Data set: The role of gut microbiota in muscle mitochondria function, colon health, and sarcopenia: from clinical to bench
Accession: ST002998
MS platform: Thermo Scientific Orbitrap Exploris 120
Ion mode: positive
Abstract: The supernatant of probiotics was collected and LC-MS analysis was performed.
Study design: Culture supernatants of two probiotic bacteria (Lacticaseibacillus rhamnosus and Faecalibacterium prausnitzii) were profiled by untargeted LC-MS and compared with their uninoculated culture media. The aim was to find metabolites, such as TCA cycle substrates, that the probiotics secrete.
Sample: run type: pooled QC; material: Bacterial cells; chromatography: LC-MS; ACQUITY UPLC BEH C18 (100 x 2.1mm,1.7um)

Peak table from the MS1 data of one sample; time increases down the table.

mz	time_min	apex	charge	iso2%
185.1	3.92	5.3e5	-	-
720.4	3.92	5.2e5	1	-
311.1	3.92	5.1e5	-	-
919.5	3.92	4.6e5	1	-
408.2	3.93	3.7e6	-	-
333.2	3.93	3.3e6	-	-
868.4	3.93	2.7e6	1	-
907.5	3.93	2.3e6	1	15
629.3	3.93	2.0e6	-	-
523.2	3.93	1.3e6	-	-
626.4	3.93	1.2e6	1	-
518.2	3.93	1.1e6	-	-
259.6	3.93	1.1e6	-	-
612.1	3.93	1.1e6	-	-
484.2	3.93	9.6e5	-	-
631.8	3.93	9.2e5	-	-
651.3	3.93	9.1e5	-	-
742.4	3.93	8.3e5	1	-
632.3	3.93	7.5e5	-	-
574.3	3.93	7.2e5	1	-
642.8	3.93	6.1e5	-	-
559.3	3.93	5.6e5	-	-
731.9	3.93	5.6e5	1	-
666.8	3.93	5.4e5	-	-
722.3	3.93	5.3e5	-	-
493.2	3.93	5.0e5	-	-
231.1	3.94	1.8e6	-	-
635.3	3.94	8.7e5	1	-
573.3	3.94	7.4e5	-	-
602.3	3.94	7.4e5	-	-
1005.0	3.94	4.8e5	-	-
1004.5	3.94	4.8e5	1	-
348.1	3.95	5.3e6	1	-
387.2	3.95	2.9e6	-	-
180.1	3.95	1.3e6	-	-
542.3	3.95	9.7e5	-	-
671.4	3.95	6.7e5	1	-
762.4	3.95	4.9e5	-	-
740.4	3.95	4.6e5	-	-
186.1	3.96	7.0e6	1	-
1136.7	3.96	3.9e6	1	20
579.8	3.96	3.2e6	-	-
580.3	3.96	2.2e6	-	-
722.8	3.96	1.1e6	1	-
241.1	3.96	9.1e5	-	-
515.3	3.96	8.9e5	-	-
660.8	3.96	8.3e5	-	-
589.3	3.96	7.5e5	-	-
476.3	3.96	7.3e5	-	-
232.1	3.96	6.0e5	-	-
686.3	3.96	5.8e5	-	-
652.3	3.96	5.1e5	-	-
314.2	3.96	4.9e5	-	-
440.2	3.97	2.4e6	-	-
551.3	3.97	1.1e6	-	-
360.7	3.97	9.3e5	-	-
535.2	3.97	7.6e5	-	-
704.3	3.97	6.4e5	1	-
639.3	3.97	5.8e5	-	-
169.1	3.97	5.7e5	-	-
709.4	3.97	5.6e5	-	-
511.2	3.97	5.1e5	-	-
690.4	3.98	5.3e6	1	6
285.1	3.98	3.3e6	-	-
590.2	3.98	2.2e6	1	-
227.1	3.98	1.7e6	-	-
534.3	3.98	1.3e6	-	-
347.2	3.98	1.1e6	-	-
604.3	3.98	1.0e6	-	-
729.3	3.98	9.2e5	-	-
660.3	3.98	8.7e5	-	-
910.4	3.98	6.9e5	1	-
725.8	3.98	6.2e5	-	-
235.1	4.00	5.2e6	1	-
303.2	4.00	3.5e6	-	-
343.2	4.00	2.5e6	-	-
596.4	4.00	1.5e6	-	-
611.3	4.00	1.5e6	-	-
723.4	4.00	8.9e5	-	-
700.3	4.00	8.7e5	1	-
684.8	4.00	7.2e5	1	-
301.1	4.00	6.9e5	-	-
1051.0	4.00	5.7e5	1	-
714.9	4.00	5.0e5	-	-
461.2	4.00	4.9e5	-	-
398.2	4.00	4.6e5	-	-
490.2	4.01	7.1e6	1	-
271.1	4.01	6.1e6	-	-
272.1	4.01	5.5e6	-	-
336.1	4.01	4.5e6	1	-
544.8	4.01	2.7e6	1	-
757.4	4.01	1.5e6	1	16
403.2	4.01	1.4e6	-	-
274.2	4.01	1.2e6	-	-
316.1	4.01	8.7e5	-	-
935.5	4.01	8.4e5	1	-
512.2	4.01	8.2e5	-	-
442.2	4.01	7.8e5	-	-
599.3	4.01	7.5e5	-	-
479.3	4.01	6.9e5	-	-
676.3	4.01	6.6e5	1	-
768.4	4.01	6.3e5	1	-
1050.5	4.01	5.1e5	1	-
458.3	4.01	4.8e5	-	-
329.2	4.02	4.8e6	1	-
856.4	4.02	4.0e6	1	16
669.3	4.02	2.1e6	1	-
318.1	4.02	2.1e6	-	-
669.9	4.02	1.8e6	-	-
897.4	4.02	1.7e6	1	-
545.3	4.02	1.3e6	-	-
897.9	4.02	1.2e6	1	-
325.0	4.02	1.1e6	-	-
292.1	4.02	1.1e6	-	-
397.3	4.02	1.0e6	-	-
335.2	4.02	8.9e5	-	-
889.4	4.02	8.5e5	-	-
899.9	4.02	8.3e5	1	-
346.2	4.02	7.5e5	-	-
531.2	4.02	6.8e5	-	-
351.2	4.02	6.8e5	-	-
736.4	4.02	5.8e5	1	-
217.1	4.02	4.6e5	-	-
615.3	4.03	4.0e6	1	-
310.1	4.03	3.5e6	1	-
556.3	4.03	2.7e6	1	26
612.3	4.03	1.8e6	1	-
221.1	4.03	1.7e6	-	-
527.3	4.03	1.6e6	-	-
699.4	4.03	1.1e6	-	-
699.9	4.03	9.0e5	-	-
289.2	4.03	8.8e5	-	-
878.4	4.03	8.1e5	1	-
888.9	4.03	7.5e5	1	-
791.4	4.03	6.8e5	1	-
900.4	4.03	6.3e5	1	-
648.3	4.03	6.2e5	1	-
608.3	4.04	3.7e6	1	-
610.3	4.04	3.5e6	-	-
275.1	4.04	3.4e6	-	-
317.1	4.04	2.4e6	-	-
628.3	4.04	2.3e6	1	-
414.2	4.04	2.0e6	-	-
436.2	4.04	1.6e6	-	-
854.4	4.04	7.6e5	-	-
502.2	4.04	6.9e5	-	-
345.2	4.04	6.9e5	-	-
434.2	4.04	6.2e5	-	-
468.3	4.04	4.8e5	-	-
259.1	4.05	5.5e6	-	-
355.2	4.05	4.6e6	1	-
231.1	4.05	4.0e6	-	-
454.3	4.05	3.4e6	1	27
376.2	4.05	3.2e6	1	-
756.4	4.05	2.5e6	-	-
361.2	4.05	2.2e6	-	-
716.3	4.05	2.1e6	1	-
906.4	4.05	1.8e6	1	-
191.1	4.05	1.7e6	-	-
418.1	4.05	1.6e6	-	-
587.3	4.05	1.6e6	-	-
587.8	4.05	1.3e6	-	-
374.2	4.05	1.3e6	-	-
582.8	4.05	1.0e6	-	-
778.3	4.05	9.9e5	1	-
517.3	4.05	9.8e5	-	-
444.2	4.05	8.3e5	-	-
176.1	4.05	6.6e5	-	-
1151.6	4.05	6.5e5	1	-
414.7	4.05	6.5e5	-	-
457.3	4.05	6.4e5	-	-
928.4	4.05	6.2e5	1	-
302.1	4.05	5.4e5	-	-
404.2	4.05	4.6e5	-	-
205.1	4.06	5.6e6	1	-
561.2	4.06	4.0e6	1	-
359.2	4.06	2.1e6	-	-
213.1	4.06	2.0e6	-	-
273.1	4.06	1.3e6	-	-
430.2	4.06	1.0e6	-	-
227.7	4.06	9.0e5	-	-
460.3	4.06	8.2e5	-	-
211.1	4.06	7.6e5	-	-
535.2	4.06	7.3e5	1	-
187.1	4.06	7.0e5	-	-
470.2	4.06	4.8e5	-	-
190.1	4.07	6.7e6	-	-
419.2	4.07	4.4e6	-	-
528.3	4.07	3.9e6	-	-
370.7	4.07	3.1e6	1	-
227.1	4.07	2.6e6	-	-
419.7	4.07	2.3e6	-	-
837.5	4.07	2.0e6	1	17
713.4	4.07	2.0e6	1	-
740.4	4.07	2.0e6	1	-
687.4	4.07	1.7e6	1	-
463.2	4.07	1.7e6	-	-
446.3	4.07	1.6e6	-	-
943.5	4.07	1.3e6	1	-
371.2	4.07	1.1e6	-	-
